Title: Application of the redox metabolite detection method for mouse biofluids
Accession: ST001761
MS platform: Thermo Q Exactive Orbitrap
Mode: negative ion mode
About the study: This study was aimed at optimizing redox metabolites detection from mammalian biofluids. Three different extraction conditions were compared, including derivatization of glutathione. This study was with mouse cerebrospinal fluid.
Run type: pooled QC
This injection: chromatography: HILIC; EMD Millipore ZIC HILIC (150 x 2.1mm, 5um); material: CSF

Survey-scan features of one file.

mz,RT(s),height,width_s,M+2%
394.966,429,1.2e7,3,8
257.982,429,1.5e6,3,13
306.986,429,8.6e5,3,9
94.981,433,3.2e6,5,-
89.024,433,7.8e5,11,-
143.108,433,7.0e5,44,-
111.009,435,4.4e5,18,-
394.965,436,1.3e7,3,8
257.981,436,1.7e6,3,15
306.985,436,9.9e5,3,8
91.022,438,1.0e6,9,-
105.019,439,6.5e6,12,1
219.032,439,6.6e5,15,-
394.965,442,6.4e6,5,8
257.981,442,9.3e5,5,12
306.985,442,4.9e5,5,9
206.031,446,7.3e5,23,-
94.981,449,3.3e6,23,-
365.993,449,1.7e6,21,-
257.981,452,3.3e6,3,9
790.942,452,1.1e6,6,-
394.965,454,1.6e7,6,8
306.985,454,1.2e6,6,-
89.024,458,7.4e5,6,-
130.015,459,1.1e6,21,-
190.036,459,1.1e6,35,-
103.004,459,5.4e5,5,-
394.965,462,8.7e6,6,8
94.981,462,2.9e6,9,-
257.982,462,1.7e6,6,12
270.946,462,1.0e6,17,97
306.985,462,7.6e5,6,8
103.004,465,2.8e6,8,-
96.970,470,4.7e5,6,-
173.009,471,2.8e6,26,-
355.052,472,4.5e5,20,-
103.004,473,4.7e6,5,-
335.043,473,2.7e6,12,2
334.047,473,6.6e5,14,-
111.009,473,4.7e5,41,-
226.996,474,2.4e6,30,34
96.970,474,1.1e6,11,-
163.025,476,1.9e7,20,1
307.048,476,3.9e6,12,2
129.019,476,1.4e6,8,-
306.052,476,9.9e5,14,-
349.039,476,4.9e5,18,-
142.999,476,4.9e5,30,-
167.021,476,4.4e5,17,-
89.024,479,9.6e5,12,-
321.044,482,4.7e5,14,-
135.024,483,5.1e5,14,-
279.053,485,1.4e7,14,1
278.057,485,3.6e6,14,-
165.041,485,2.9e6,20,-
75.009,485,6.8e5,7,-
327.057,485,6.1e5,23,-
117.019,485,4.9e5,26,-
135.030,486,8.1e7,18,1
96.970,486,1.2e6,7,-
89.024,486,1.0e6,4,-
293.049,486,5.8e5,13,-
98.967,486,5.4e5,20,-
192.989,486,5.0e5,18,-
394.965,489,5.5e6,4,8
257.981,489,4.5e5,4,13
306.985,490,4.8e5,4,11
145.014,491,2.8e7,17,1
281.051,491,1.3e6,11,3
96.970,491,1.2e6,9,-
115.004,491,9.1e5,11,-
99.009,491,5.0e5,36,-
87.009,491,4.5e5,87,-
89.024,494,9.3e5,12,-
115.004,495,7.2e5,11,-
94.981,497,2.8e6,9,-
94.981,503,3.0e6,27,-
174.041,506,1.4e6,24,-
394.966,507,6.6e6,3,8
257.982,507,6.1e5,3,19
306.986,507,4.6e5,3,8
89.024,513,8.3e5,11,-
135.971,513,4.7e5,80,-
89.024,519,9.5e5,6,-
215.033,519,6.9e5,15,32
308.099,519,5.3e5,15,-
165.041,524,4.0e6,14,1
129.019,524,2.1e6,44,-
439.149,524,1.0e6,12,4
219.071,524,4.5e5,14,-
94.981,530,2.9e6,31,-
89.024,530,1.1e6,6,108
87.009,530,7.7e5,15,-
119.035,530,4.6e5,19,-
367.052,533,2.3e6,20,4
375.038,534,8.0e5,10,4
394.965,536,5.6e6,3,8
175.016,536,2.5e6,9,-
87.009,536,2.3e6,6,-
257.981,536,5.2e5,3,-
306.985,536,4.7e5,3,-
174.962,539,1.0e6,10,-
71.014,539,6.6e5,9,-
175.017,540,6.0e6,9,-
385.063,540,4.8e5,39,-
175.011,542,9.9e5,24,-
359.043,543,1.0e7,27,-
175.032,543,5.8e6,13,-
174.017,543,4.5e6,27,-
358.047,543,2.7e6,27,-
175.085,543,9.3e5,12,-
175.050,545,9.5e5,15,-
129.019,546,2.3e6,31,-
360.046,546,1.4e6,27,-
127.004,546,1.4e6,19,-
131.035,546,4.5e5,16,-
175.025,548,1.1e9,19,1
115.004,548,3.8e7,21,-
351.057,548,2.2e7,17,3
394.965,548,9.1e6,3,8
373.039,548,5.9e6,25,-
87.009,548,5.3e6,9,-
186.004,548,5.2e6,18,-
113.024,548,2.2e6,21,-
114.020,548,1.3e6,18,-
71.014,548,1.1e6,10,-
101.024,548,9.4e5,51,-
306.986,548,7.2e5,6,-
253.002,548,7.1e5,15,-
99.009,548,6.8e5,31,-
257.981,548,6.1e5,6,-
85.029,548,6.1e5,31,-
570.998,548,4.7e5,4,-
362.037,549,1.3e6,18,1
124.007,549,6.0e5,18,-
197.007,549,5.3e5,39,-
175.036,554,1.9e6,18,-
571.054,554,5.1e5,34,-
394.965,555,8.0e6,4,7
175.034,555,4.9e6,15,-
111.009,555,7.4e5,42,-
306.985,555,6.7e5,4,-
209.030,557,5.9e5,48,-
127.051,557,4.4e5,12,-
145.062,558,4.7e6,15,-
115.076,560,4.7e5,89,-
394.965,561,7.8e6,3,9
143.108,561,7.6e5,103,-
306.985,561,6.3e5,3,-
277.944,561,4.5e5,19,-
394.965,567,4.2e6,5,-
94.981,570,2.7e6,27,-
91.022,570,1.1e6,15,-
143.108,570,7.0e5,57,-
89.024,572,7.0e5,14,-
394.965,573,6.8e6,3,8
306.985,573,4.7e5,3,9
135.971,573,5.0e5,35,-
87.009,576,5.0e5,11,-
89.025,587,5.2e5,6,-
94.981,590,2.6e6,8,-
135.030,590,5.5e5,8,-
145.014,590,4.9e5,8,-
91.022,591,1.1e6,11,-
394.966,593,3.5e6,3,8
89.024,593,7.0e5,6,-
578.960,599,5.3e5,18,18
426.955,599,4.3e5,23,-
87.009,600,2.7e6,12,-
111.009,600,1.3e6,15,-
117.019,602,5.1e5,13,-
147.030,609,1.2e7,27,-
87.009,609,3.5e6,11,1
165.041,609,1.4e6,32,-
99.009,609,1.2e6,29,-
129.019,611,9.3e6,27,1
401.058,611,1.3e6,20,4
383.047,611,1.1e6,24,-
85.029,611,7.6e5,20,-
89.024,611,7.2e5,24,-
419.068,611,6.2e5,20,-
423.040,611,5.0e5,26,-
191.020,613,1.5e7,29,-
209.030,613,3.2e6,25,2
111.009,613,1.9e6,13,-
91.022,613,1.1e6,32,-
148.033,613,6.7e5,27,-
394.966,616,4.0e6,4,7
94.981,616,2.8e6,53,-
409.044,616,2.3e6,18,-
391.033,616,1.5e6,20,-
101.024,616,1.3e6,32,-
367.052,616,1.2e6,4,3
427.054,616,1.0e6,14,-
145.014,616,9.7e5,24,-
163.025,616,6.7e5,15,-
135.030,616,6.7e5,22,-
408.047,616,5.6e5,18,-
135.971,616,4.7e5,57,-
385.063,616,4.5e5,4,-
207.015,616,4.5e5,15,-
105.019,616,4.5e5,15,-
75.009,616,4.3e5,20,-
394.965,623,1.1e6,7,9
105.019,633,8.2e5,24,-
394.966,638,4.8e6,8,9
111.009,638,5.7e5,11,-
133.014,640,4.9e5,11,-
173.009,640,4.4e5,28,-
96.970,642,4.3e5,11,-
394.965,648,5.1e6,4,8
94.981,651,2.6e6,57,-
143.108,651,6.9e5,35,-
207.015,653,7.5e6,20,2
437.019,653,1.3e6,16,4
179.056,653,7.2e5,20,-
228.997,653,6.9e5,40,3
459.001,653,6.4e5,16,3
89.024,653,6.0e5,35,-
135.030,655,3.5e7,22,1
423.023,655,1.2e7,11,3
394.965,655,8.4e6,4,8
422.027,655,3.1e6,11,-
306.985,655,6.9e5,4,-
257.982,655,4.6e5,4,-
91.022,657,1.1e6,18,-
115.076,657,4.3e5,44,-
394.965,663,8.0e6,4,8
306.985,663,6.9e5,3,-
394.965,670,3.1e6,3,8
394.966,677,8.8e6,4,8
306.986,677,7.7e5,4,-
118.999,677,5.4e5,9,-
257.982,677,5.3e5,4,-
135.971,677,4.3e5,46,-
143.108,681,6.5e5,35,-
394.965,683,1.6e6,5,7
147.030,683,4.5e5,55,-
91.022,690,1.0e6,15,-
394.966,690,5.2e5,7,-
88.988,692,1.0e6,7,-
88.988,697,2.5e6,15,-
394.965,705,4.3e5,4,9
96.960,712,1.2e6,15,-
138.971,712,5.8e5,13,-
118.942,712,4.5e5,18,-
394.965,714,5.8e5,5,9
191.020,716,6.8e5,33,-
143.108,723,6.4e5,11,-
91.022,729,1.0e6,13,-
197.987,732,1.2e7,26,4
153.997,732,1.5e6,26,4
89.024,732,4.5e5,11,-
89.024,740,4.5e5,9,-
91.022,747,1.0e6,9,-
394.966,749,4.9e5,11,9
91.022,758,1.0e6,9,-
198.005,765,7.4e5,44,-
91.022,767,1.1e6,15,-
143.108,769,6.8e5,66,-
91.022,789,1.0e6,18,-
89.024,789,4.4e5,26,-
197.987,795,2.3e6,9,-
394.965,795,7.1e5,4,7
135.030,795,5.1e5,13,-
175.025,797,4.3e6,9,-
394.965,801,4.3e5,4,-
91.022,804,1.1e6,22,-
143.108,815,6.6e5,22,-
394.965,815,4.5e5,4,10
394.965,827,8.1e5,3,10
91.022,835,1.0e6,12,-
143.108,844,6.4e5,18,-
91.022,848,1.1e6,11,-
143.108,848,6.9e5,36,-
394.965,848,4.5e5,5,-
94.981,851,1.9e6,9,-
394.965,854,4.8e5,3,9
89.025,854,4.3e5,6,-
394.965,860,9.0e5,3,-
91.022,866,1.1e6,21,-
91.022,880,1.0e6,11,-
394.965,881,1.1e6,3,-
89.024,881,4.3e5,9,-
410.960,884,7.1e5,25,9
143.108,887,6.5e5,12,-
394.966,910,1.2e6,3,9
175.025,911,2.0e6,8,-
197.987,911,1.2e6,6,4
94.981,913,1.9e6,115,-
143.108,920,6.4e5,30,-
394.965,923,7.7e5,3,6
143.108,929,6.5e5,9,-
91.022,933,1.1e6,15,-
394.965,937,4.5e6,3,9
175.025,937,2.0e6,14,-
153.997,937,5.7e5,6,-
306.985,937,4.6e5,3,-
143.108,942,6.3e5,9,-
394.965,945,1.1e6,3,9
91.022,948,1.1e6,21,-
143.108,951,6.5e5,14,-
394.965,964,1.4e6,3,7
394.966,972,1.4e6,5,9
143.108,978,6.7e5,15,-
91.022,979,1.1e6,33,-
394.965,994,7.2e6,3,8
175.025,994,2.7e6,6,-
153.997,994,1.0e6,6,-
306.985,994,7.9e5,3,-
143.108,1003,6.0e5,5,-
91.022,1006,1.0e6,11,-
394.965,1014,4.6e6,4,9
175.025,1015,3.1e6,6,-
143.108,1015,6.2e5,9,-
394.965,1023,8.2e6,3,8
153.997,1023,9.7e5,6,-
197.987,1023,9.3e5,6,-
306.985,1023,8.3e5,3,9
257.982,1023,4.8e5,3,-
143.108,1029,6.3e5,8,-
94.981,1031,1.7e6,38,-
91.022,1031,1.1e6,23,-
94.981,1040,1.7e6,33,-
91.022,1040,1.1e6,9,-
394.965,1040,1.0e6,3,8
143.108,1040,6.9e5,15,-
394.965,1046,9.3e6,3,8
175.025,1046,1.7e6,6,-
153.997,1046,1.1e6,6,-
306.985,1046,9.5e5,3,-
91.022,1050,1.1e6,29,-
394.965,1055,4.0e6,3,8
175.025,1055,2.1e6,6,-
394.965,1060,2.0e6,3,8
143.108,1061,6.0e5,12,-
394.965,1067,5.7e5,3,-
94.993,1071,4.5e5,15,-
394.965,1082,1.5e6,3,7
94.981,1085,1.6e6,12,-
115.076,1085,4.3e5,56,-
91.022,1086,1.1e6,23,-
94.993,1088,4.4e5,15,-
394.965,1089,4.7e6,3,8
153.997,1089,5.5e5,6,-
306.985,1089,4.4e5,3,-
394.965,1098,6.7e6,3,8
175.025,1098,2.1e6,6,-
153.997,1098,6.1e5,6,-
306.985,1098,5.9e5,3,-
143.108,1100,6.4e5,8,-
94.981,1101,1.6e6,53,-
394.965,1111,3.6e6,3,8
175.025,1111,1.9e6,6,-
394.965,1118,1.2e6,4,7
94.993,1118,4.3e5,8,-
394.965,1124,9.9e5,5,9
91.022,1129,1.1e6,26,-
394.965,1130,2.3e6,3,8
94.981,1144,1.5e6,12,-
91.022,1145,9.6e5,8,-
140.978,1147,5.0e5,6,-
175.025,1148,2.1e6,6,-
394.965,1148,1.4e6,5,-
140.978,1154,1.5e6,8,-
100.986,1159,4.2e6,11,-
91.022,1160,1.1e6,12,-
143.108,1160,6.8e5,66,-
100.986,1168,5.4e6,5,-
718.764,1169,7.5e5,48,-
347.886,1174,1.6e6,44,-
91.022,1174,1.1e6,32,-
144.975,1174,5.0e5,12,-
100.986,1180,6.4e6,6,-
94.981,1180,1.5e6,20,-
162.960,1181,6.4e6,36,-
122.968,1181,6.4e6,36,-
140.978,1181,4.9e6,38,-
184.968,1181,1.8e6,39,2
166.957,1181,1.0e6,36,-
268.924,1181,9.5e5,35,-
632.795,1183,4.4e5,47,-
228.932,1183,9.0e6,34,-
188.939,1183,7.0e6,33,-
400.868,1183,4.6e6,39,-
334.896,1183,4.1e6,35,-
206.950,1183,3.8e6,36,-
294.904,1183,3.6e6,32,-
440.861,1183,1.8e6,39,-
367.882,1183,1.4e6,43,-
312.914,1183,1.4e6,36,-
612.799,1183,1.3e6,48,-
506.832,1183,1.1e6,40,-
824.729,1183,1.0e6,50,-
546.824,1183,7.0e5,47,-
559.816,1183,4.6e5,43,-
665.780,1183,4.3e5,47,-
930.693,1187,5.6e5,48,-
91.022,1213,9.6e5,12,-
94.981,1215,1.4e6,36,-
91.022,1227,1.0e6,9,-
143.108,1227,6.2e5,26,-
116.960,1231,6.3e5,38,-
91.022,1233,9.6e5,6,-
143.108,1240,5.9e5,8,-
91.022,1246,1.0e6,17,-
143.108,1246,5.5e5,11,-
394.965,1255,1.3e6,3,7
